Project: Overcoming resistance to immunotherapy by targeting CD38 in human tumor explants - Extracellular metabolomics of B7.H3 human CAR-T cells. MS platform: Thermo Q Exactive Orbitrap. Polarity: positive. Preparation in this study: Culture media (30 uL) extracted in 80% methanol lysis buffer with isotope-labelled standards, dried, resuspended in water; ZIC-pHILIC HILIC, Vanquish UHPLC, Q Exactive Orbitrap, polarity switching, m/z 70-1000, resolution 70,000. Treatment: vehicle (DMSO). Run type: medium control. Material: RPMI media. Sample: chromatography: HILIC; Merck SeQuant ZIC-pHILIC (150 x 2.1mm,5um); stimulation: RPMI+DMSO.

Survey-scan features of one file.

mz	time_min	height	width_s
294.985	10.06	4.0e5	12
202.071	10.08	1.2e6	13
260.074	10.08	7.8e5	14
157.061	10.08	7.7e5	10
329.062	10.08	5.3e5	15
855.686	10.08	4.6e5	8
197.041	10.08	4.5e5	10
219.134	10.08	4.1e5	15
321.093	10.11	1.4e6	14
230.114	10.11	4.2e5	37
250.051	10.13	3.7e5	22
299.135	10.13	3.7e5	15
273.120	10.15	2.8e6	13
166.064	10.19	1.4e6	10
88.076	10.19	1.1e6	82
287.110	10.19	7.2e5	14
166.061	10.19	5.5e5	12
292.103	10.21	2.7e6	14
250.092	10.21	1.7e6	23
148.072	10.21	7.3e5	10
269.049	10.21	6.8e5	20
232.129	10.21	4.4e5	10
123.041	10.23	2.5e6	39
172.133	10.23	2.3e6	138
172.072	10.23	2.2e6	12
335.156	10.23	1.1e6	17
74.097	10.23	8.0e5	93
273.130	10.23	7.2e5	10
192.068	10.23	5.8e5	20
160.108	10.23	3.7e5	50
210.035	10.25	1.1e6	15
383.085	10.25	7.5e5	9
275.135	10.27	2.9e6	12
166.064	10.27	2.1e6	13
365.106	10.27	1.7e6	28
188.053	10.27	1.6e6	17
190.082	10.27	7.9e5	12
166.081	10.27	6.8e5	14
166.128	10.27	5.5e5	20
339.121	10.27	5.4e5	15
166.016	10.27	4.4e5	12
270.045	10.29	3.1e6	18
263.135	10.29	2.6e6	13
298.101	10.29	2.0e6	9
167.068	10.29	9.6e5	18
289.140	10.29	7.0e5	36
244.049	10.29	6.6e5	16
314.075	10.29	5.9e5	9
361.103	10.29	5.5e5	14
292.027	10.29	5.4e5	15
175.083	10.31	1.2e6	12
348.022	10.31	4.8e5	22
279.156	10.31	4.5e5	32
206.114	10.31	3.7e5	17
332.109	10.33	7.1e5	15
247.129	10.33	6.4e5	10
166.130	10.35	4.4e5	9
166.065	10.37	1.8e6	10
360.150	10.37	1.4e6	20
302.098	10.37	1.1e6	16
194.118	10.37	6.1e5	141
294.130	10.37	6.1e5	25
186.087	10.37	5.1e5	24
262.038	10.38	1.7e6	13
316.125	10.38	5.5e5	14
190.108	10.40	1.2e6	75
320.109	10.40	7.8e5	13
200.201	10.40	5.8e5	146
170.056	10.40	5.4e5	10
320.035	10.40	4.6e5	18
307.161	10.40	4.0e5	21
141.051	10.40	3.9e5	71
76.076	10.42	1.2e6	21
228.196	10.42	1.1e6	147
144.982	10.42	9.0e5	93
364.122	10.42	7.3e5	15
125.038	10.42	4.3e5	73
119.090	10.42	4.3e5	121
174.998	10.42	4.1e5	15
342.140	10.44	2.0e6	9
248.124	10.44	1.2e6	24
295.114	10.44	6.1e5	22
188.067	10.44	4.2e5	10
271.115	10.44	3.7e5	12
298.053	10.46	3.0e6	15
239.139	10.46	1.6e6	102
191.067	10.46	1.6e6	10
338.120	10.46	1.1e6	20
236.077	10.46	7.4e5	8
254.087	10.46	6.5e5	8
255.009	10.46	6.4e5	13
303.082	10.46	5.5e5	10
235.057	10.46	5.2e5	13
303.130	10.46	4.1e5	13
215.114	10.48	1.7e6	14
317.146	10.48	1.5e6	14
210.061	10.48	1.1e6	16
289.151	10.48	6.3e5	15
202.180	10.48	5.8e5	133
290.124	10.48	5.1e5	52
